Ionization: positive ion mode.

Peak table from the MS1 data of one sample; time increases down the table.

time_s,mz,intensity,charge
913,590.557,5.9e1,-
913,142.989,4.5e1,-
913,515.349,4.2e1,-
913,165.991,4.1e1,-
913,521.487,3.2e1,-
913,579.571,2.7e1,-
913,541.561,2.5e1,-
913,702.674,2.3e1,-
913,140.956,1.7e1,-
913,533.481,1.7e1,-
913,528.431,1.3e1,-
913,715.693,1.1e1,-
913,170.092,8.1e0,-
913,582.594,5.7e1,-
913,660.630,4.8e1,-
913,138.979,4.5e1,-
913,504.456,2.8e1,-
913,559.502,2.1e1,-
913,244.884,1.6e1,-
913,645.605,1.6e1,-
913,728.700,1.4e1,-
914,369.294,4.9e1,-
914,589.552,3.2e1,-
914,674.649,3.1e1,-
914,583.590,2.7e1,-
914,670.630,2.3e1,-
914,665.658,2.3e1,-
914,643.605,1.8e1,-
914,512.518,5.8e1,-
914,630.594,4.2e1,-
914,167.987,1.9e1,-
914,452.435,1.6e1,-
915,518.467,4.1e1,-
915,591.255,3.7e1,-
915,614.570,3.3e1,-
915,561.506,2.5e1,-
915,647.634,2.3e1,-
915,601.520,1.7e1,-
915,493.461,1.6e1,-
915,125.972,1.3e1,-
915,576.540,6.6e1,-
915,157.085,5.9e1,-
915,115.965,5.6e1,-
915,101.506,4.4e1,-
915,644.599,4.1e1,-
915,573.522,2.1e1,-
916,608.611,6.8e1,-
916,606.587,6.0e1,-
916,636.630,5.8e1,-
916,138.976,3.6e1,-
916,700.662,1.4e1,-
916,525.520,3.5e1,-
916,143.067,2.6e1,-
916,589.535,2.6e1,-
916,675.655,2.3e1,-
916,661.656,2.3e1,-
916,481.457,1.6e1,-
916,603.399,1.6e1,-
916,485.479,1.2e1,-
917,471.334,5.5e1,-
917,604.566,5.4e1,1
917,476.431,1.5e1,-
917,507.269,1.3e1,-
917,575.395,1.2e1,-
917,301.139,1.2e1,-
917,126.962,1.0e1,-
917,100.011,6.6e1,-
917,554.566,5.3e1,-
917,589.233,3.9e1,-
917,454.440,2.4e1,-
917,422.352,1.8e1,-
917,124.966,1.8e1,-
917,302.906,1.5e1,-
917,113.519,1.4e1,-
917,542.453,1.2e1,-
918,145.956,6.1e1,-
918,186.979,5.8e1,-
918,551.529,4.4e1,-
918,546.500,5.2e1,-
918,482.470,4.9e1,1
918,146.979,3.8e1,-
918,676.658,3.8e1,-
918,589.243,3.5e1,-
918,504.447,2.6e1,-
918,661.643,2.4e1,-
919,508.487,6.6e1,-
919,620.598,6.5e1,-
919,520.487,6.2e1,-
919,602.562,4.8e1,-
919,689.678,1.8e1,-
919,313.243,1.2e1,-
919,243.883,6.7e1,-
919,632.612,6.6e1,1
919,609.605,3.6e1,-
919,114.015,2.5e1,-
919,154.968,1.4e1,-
920,630.588,4.5e1,-
920,662.660,4.4e1,-
920,484.490,4.3e1,-
920,581.577,3.9e1,-
920,101.009,3.9e1,-
920,466.421,3.3e1,-
920,493.447,1.6e1,-
920,102.505,1.1e1,-
920,440.440,8.6e0,-
920,498.494,5.7e1,-
920,532.479,5.6e1,-
920,588.534,5.0e1,-
920,690.674,3.3e1,-
920,659.630,2.3e1,-
920,185.985,1.9e1,-
920,167.990,1.8e1,-
921,622.611,6.7e1,-
921,642.609,3.0e1,-
921,670.604,2.2e1,-
921,105.956,9.1e0,-
921,496.488,5.5e1,-
921,591.568,4.1e1,-
921,674.640,3.4e1,-
921,556.583,3.1e1,-
921,453.788,2.6e1,-
921,677.667,2.2e1,-
921,499.505,2.1e1,-
921,226.952,1.9e1,-
921,694.709,1.9e1,-
922,541.545,2.7e1,-
922,436.375,1.2e1,-
922,520.478,5.4e1,-
922,644.616,3.6e1,-
922,652.660,3.5e1,-
922,530.479,2.6e1,-
922,456.445,2.0e1,-
922,428.307,2.0e1,-
922,691.677,1.7e1,-
923,565.552,4.1e1,-
923,572.506,3.4e1,-
923,527.530,2.7e1,-
923,575.527,2.6e1,-
923,478.435,2.6e1,-
923,646.620,5.1e1,-
923,383.275,3.3e1,-
923,656.610,3.2e1,-
923,649.644,2.9e1,-
923,712.685,1.6e1,-
923,167.985,1.6e1,-
924,606.594,6.8e1,-
924,427.305,5.1e1,-
924,563.530,4.5e1,-
924,586.530,4.4e1,-
924,621.616,3.0e1,-
924,113.965,2.7e1,-
924,103.957,2.6e1,-
924,494.810,1.6e1,-
924,241.880,1.2e1,-
924,660.638,4.3e1,-
924,490.427,2.1e1,-
924,705.692,1.5e1,-
924,762.738,1.1e1,-
925,636.631,6.1e1,-
925,551.533,4.5e1,-
925,549.525,3.7e1,-
925,614.566,3.6e1,1
925,581.578,3.5e1,-
925,533.472,2.7e1,-
925,456.459,2.3e1,-
925,124.967,1.7e1,-
925,628.583,3.3e1,-
925,138.979,3.2e1,-
925,468.446,2.7e1,-
925,167.990,1.7e1,-
926,498.492,4.6e1,-
926,595.590,3.4e1,-
926,642.581,3.3e1,-
926,561.517,3.2e1,-
926,178.996,9.1e0,-
926,129.989,8.8e0,-
926,622.622,6.1e1,-
926,512.513,5.8e1,-
926,100.011,5.2e1,-
926,523.495,4.0e1,-
926,547.499,3.5e1,-
926,100.958,2.7e1,-
926,137.966,1.5e1,-
927,496.483,6.3e1,-
927,341.268,1.1e1,-
928,520.487,6.6e1,-
928,535.509,3.6e1,-
928,678.687,3.0e1,-
928,369.291,2.8e1,-
928,680.691,2.3e1,-
928,117.961,2.0e1,-
928,156.990,1.4e1,-
928,458.475,1.3e1,-
928,740.679,1.3e1,-
928,241.890,1.1e1,-
928,582.595,5.9e1,-
928,567.560,4.4e1,-
928,443.334,1.1e1,-
928,185.992,1.1e1,-
929,101.070,6.4e1,-
929,662.649,5.6e1,-
929,596.595,5.4e1,-
929,506.469,5.0e1,-
929,494.465,4.7e1,-
929,542.561,4.5e1,-
929,492.456,3.5e1,-
929,656.604,3.4e1,-
929,631.605,2.8e1,-
929,598.508,2.2e1,-
929,383.276,5.3e1,-
929,541.552,4.1e1,-
929,614.552,4.1e1,-
929,605.590,3.6e1,-
929,649.636,3.5e1,-
929,603.559,3.4e1,-
929,470.461,2.8e1,-
929,497.486,2.2e1,-
929,245.878,2.1e1,-
929,681.702,1.0e1,-
930,539.528,4.5e1,-
930,523.508,4.1e1,-
930,707.488,1.1e1,-
930,113.516,1.1e1,-
930,582.585,6.3e1,-
930,572.507,5.2e1,-
930,642.599,4.5e1,-
930,558.498,3.3e1,-
930,663.646,3.0e1,-
930,698.655,2.5e1,-
930,456.445,2.2e1,-
931,574.525,6.2e1,-
931,662.660,4.8e1,-
931,607.586,4.2e1,-
931,514.525,2.8e1,-
931,137.965,2.1e1,-
931,724.654,1.1e1,-
931,622.632,6.7e1,-
931,600.555,6.1e1,-
931,525.516,4.8e1,-
931,619.593,3.6e1,-
931,453.771,2.4e1,-
931,716.716,2.2e1,-
931,677.675,2.0e1,-
931,399.306,1.2e1,-
932,568.578,6.0e1,-
932,563.537,4.9e1,-
932,591.558,4.6e1,-
932,569.577,4.1e1,-
932,633.602,3.5e1,-
932,509.479,3.2e1,-
932,687.656,2.1e1,-
932,694.723,1.9e1,-
932,497.482,2.6e1,-
932,683.627,1.3e1,-
933,596.608,5.9e1,-
933,638.643,5.5e1,-
933,579.561,5.1e1,-
933,597.598,3.5e1,-
933,484.490,3.3e1,-
933,516.443,2.4e1,-
933,454.440,2.0e1,-
933,588.539,6.6e1,-
933,666.679,3.7e1,-
933,143.066,2.6e1,-
933,487.374,2.1e1,-
933,224.990,9.1e0,-
933,113.970,9.0e0,-
934,630.593,5.3e1,-
934,658.630,4.3e1,-
934,661.648,2.6e1,-
934,728.725,1.9e1,-
934,545.491,1.8e1,-
934,479.452,1.0e1,-
934,546.497,5.2e1,-
934,664.671,4.6e1,-
934,558.491,3.9e1,-
934,670.638,2.6e1,-
934,245.882,2.2e1,-
934,101.966,1.3e1,-
934,102.090,1.1e1,-
935,565.556,5.4e1,-
935,640.574,2.6e1,-
935,699.663,1.8e1,-
935,207.007,1.0e1,-
935,551.530,5.1e1,-
935,628.566,4.9e1,-
935,556.570,3.7e1,-
935,146.983,3.4e1,-
935,637.649,3.3e1,-
935,514.541,2.9e1,-
935,654.708,2.0e1,-
935,669.619,1.5e1,-
936,660.637,5.4e1,-
936,223.986,5.1e1,-
936,145.958,4.8e1,-
936,492.450,3.7e1,-
936,656.608,3.5e1,-
936,138.975,2.7e1,-
936,593.275,2.5e1,-
936,707.503,1.4e1,-
936,638.640,5.7e1,-
936,561.521,3.4e1,-
936,700.661,3.2e1,-
936,688.659,3.0e1,-
936,587.528,2.5e1,-
936,483.469,2.0e1,-
936,673.632,2.0e1,-
936,633.417,1.7e1,-
936,603.442,1.0e1,-
937,496.479,5.6e1,-
937,572.520,4.3e1,-
937,528.538,3.9e1,-
937,690.689,3.9e1,-
937,555.555,3.7e1,-
937,677.682,2.6e1,-
937,313.228,1.2e1,-
937,185.988,1.1e1,-
937,674.646,5.0e1,-
937,614.555,4.5e1,-
937,635.620,3.8e1,-
937,633.617,3.7e1,-
937,544.484,2.9e1,-
937,631.599,2.8e1,-
937,724.654,1.7e1,-
938,496.490,6.3e1,-
938,182.961,5.6e1,-
938,532.478,5.3e1,-
938,527.534,3.5e1,-
938,599.400,3.4e1,-
938,383.270,2.8e1,-
938,648.628,6.8e1,-
938,486.501,2.0e1,-
938,430.434,1.0e1,-
939,624.637,6.5e1,-
939,549.514,4.5e1,-
939,589.543,4.1e1,-
939,732.727,2.4e1,-
939,186.979,4.8e1,-
939,647.629,3.6e1,-
939,714.672,2.4e1,-
939,110.016,1.8e1,-
939,105.954,1.3e1,-
939,745.709,8.1e0,-
940,518.470,3.6e1,-
940,541.563,3.4e1,-
940,579.566,6.2e1,-
940,662.647,5.9e1,-
940,630.594,5.6e1,-
940,595.592,4.4e1,-
940,158.968,2.7e1,-
940,706.719,2.4e1,-
941,652.663,4.7e1,-
941,506.472,4.3e1,-
941,523.498,4.2e1,-
941,223.988,3.2e1,-
941,688.668,3.9e1,-
941,570.485,2.4e1,-
941,573.389,2.0e1,-
942,539.539,5.0e1,-
942,494.467,4.8e1,-
942,603.576,3.6e1,-
942,601.546,3.0e1,-
942,572.389,2.4e1,-
942,663.469,2.0e1,-
942,484.478,5.0e1,-
942,511.505,3.3e1,-
942,663.657,3.1e1,-
942,497.487,3.0e1,-
942,142.989,2.9e1,-
942,143.069,2.5e1,-
942,619.425,1.0e1,-
943,593.582,6.0e1,-
943,664.668,4.9e1,1
943,145.954,4.6e1,-
943,146.980,3.6e1,-
943,647.619,3.1e1,-
943,728.711,2.4e1,-
943,519.477,2.1e1,-
943,804.555,1.9e1,-
943,532.485,4.6e1,-
943,672.647,3.6e1,-
943,561.512,3.2e1,-
943,587.541,2.9e1,-
943,480.456,2.9e1,-
943,677.670,2.7e1,-
944,565.548,6.6e1,-
944,644.607,5.2e1,-
944,549.522,5.0e1,-
944,539.528,4.4e1,-
944,482.472,4.3e1,-
944,570.583,4.2e1,-
944,642.590,4.1e1,-
944,143.065,2.3e1,-
944,627.569,2.3e1,-
944,101.964,1.5e1,-
944,617.403,1.2e1,-
944,658.628,4.6e1,-
944,575.525,4.0e1,-
944,541.546,3.9e1,-
944,556.576,3.6e1,-
